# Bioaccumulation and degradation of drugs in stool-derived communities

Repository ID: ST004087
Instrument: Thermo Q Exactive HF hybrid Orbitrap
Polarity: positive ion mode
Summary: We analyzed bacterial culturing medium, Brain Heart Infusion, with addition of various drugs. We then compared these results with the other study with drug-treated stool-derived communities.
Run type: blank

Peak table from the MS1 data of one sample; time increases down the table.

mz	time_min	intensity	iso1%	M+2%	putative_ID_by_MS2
113.1637	1.82	2.6e7	4	-
72.0813	1.82	1.6e6	-	-
74.0969	1.86	3.4e6	-	-
110.0203	1.86	2.6e6	-	-
88.1125	1.87	9.8e6	6	-
61.0402	1.87	2.1e6	-	-
98.5123	1.87	1.5e6	-	-
79.0217	1.87	3.2e6	-	-
124.0871	1.89	1.5e7	6	-	C6H10N3+
90.0553	1.89	2.5e6	-	-
74.0969	1.89	3.6e6	-	-
85.1326	1.90	1.2e7	-	-
79.0217	1.91	2.9e6	-	-
60.0643	1.91	1.9e6	-	-
85.1326	1.92	4.7e7	2	-
155.0540	1.92	3.1e6	3	-
61.0402	1.92	1.9e6	-	-
98.5124	1.92	1.2e6	-	-
169.2571	1.92	1.2e6	-	-
133.0721	1.92	1.1e6	-	-
141.9587	1.93	4.6e6	-	-
85.1326	1.94	4.1e7	2	-
60.0449	1.94	3.2e6	-	-
72.0813	1.94	1.4e6	-	-
60.0643	1.95	2.2e6	-	-
141.9587	1.97	4.1e6	-	-
127.0727	1.97	3.3e6	-	-
60.0643	1.97	2.2e6	-	-
118.0865	1.98	5.2e6	-	-
127.0728	1.99	1.1e7	3	-
118.0654	2.00	2.0e6	-	-
61.0402	2.00	1.7e6	-	-
124.0871	2.01	6.7e6	-	-	C6H10N3+
79.0217	2.01	2.9e6	-	-
72.0813	2.01	1.5e6	-	-
118.0865	2.03	5.3e6	-	-
60.0450	2.03	2.2e6	-	-
84.0812	2.03	1.8e6	-	-
118.0654	2.04	1.9e6	-	-
72.0813	2.04	1.5e6	-	-
84.0812	2.07	1.2e6	-	-
86.0968	2.12	3.4e6	-	-
60.0450	2.12	1.9e6	-	-
140.0898	2.14	5.6e6	6	-
60.0643	2.14	2.0e6	-	-
60.0450	2.14	1.9e6	-	-
72.0814	2.14	1.4e6	-	-
60.0643	2.16	1.6e6	-	-
118.0865	2.17	5.9e6	-	-
60.0643	2.18	1.4e6	-	-
88.1125	2.19	1.9e6	-	-
116.0708	2.19	1.2e6	-	-	C5H9NO2 [M+H]+
72.0813	2.20	1.4e6	-	-
172.9564	2.21	1.4e6	-	-
86.0968	2.21	3.3e6	-	-
118.0865	2.22	6.5e6	-	-
125.0711	2.24	1.1e6	-	-	C6H9N2O+
118.0654	2.25	1.9e6	-	-
118.0864	2.26	7.0e6	-	-
116.0708	2.26	1.2e6	-	-
74.0969	2.28	2.2e6	-	-
146.1652	2.28	2.0e6	-	-	spermidine, C7H19N3 [M+H]+
210.1286	2.29	1.7e7	12	1
192.0957	2.29	3.8e6	-	-
209.1223	2.29	1.8e6	-	-
193.1024	2.29	1.5e6	15	-
163.1329	2.30	6.1e6	-	-
79.0217	2.30	2.0e6	-	-
146.1652	2.30	3.4e6	7	-	spermidine, C7H19N3 [M+H]+
74.0969	2.34	2.3e6	-	-
102.1280	2.34	1.9e6	-	-	C6H16N+
86.0968	2.36	4.2e6	-	-
90.0553	2.36	3.2e6	-	-
79.0216	2.36	1.8e6	-	-
116.0708	2.36	1.4e6	-	-
207.1419	2.38	1.9e7	10	1
118.0864	2.39	1.1e7	-	-
79.0217	2.39	1.7e6	-	-
72.0813	2.39	1.7e6	-	-
88.1125	2.41	1.1e6	-	-
74.0969	2.43	2.5e6	-	-
141.0820	2.44	6.4e6	5	4
158.1086	2.44	5.0e7	5	4
157.1024	2.44	4.0e6	-	-
112.1033	2.44	2.7e6	-	-
79.0217	2.45	1.8e6	-	-
72.0813	2.45	1.7e6	-	-
88.1125	2.45	1.1e6	-	-
104.0709	2.45	1.1e6	-	-	C4H10NO2+
86.0968	2.46	4.5e6	-	-
124.0870	2.46	1.5e6	-	-	C6H10N3+
116.0708	2.47	1.8e6	-	-	C5H10NO2+
124.0873	2.47	1.4e6	-	-	C6H10N3+
150.1176	2.48	1.1e6	6	-
118.0864	2.51	1.4e7	-	-
126.1366	2.51	1.1e7	6	1
104.0709	2.51	1.1e6	-	-	C4H10NO2+
86.0968	2.52	4.4e6	-	-
80.1314	2.52	2.3e6	5	-
170.1003	2.53	2.6e6	6	-
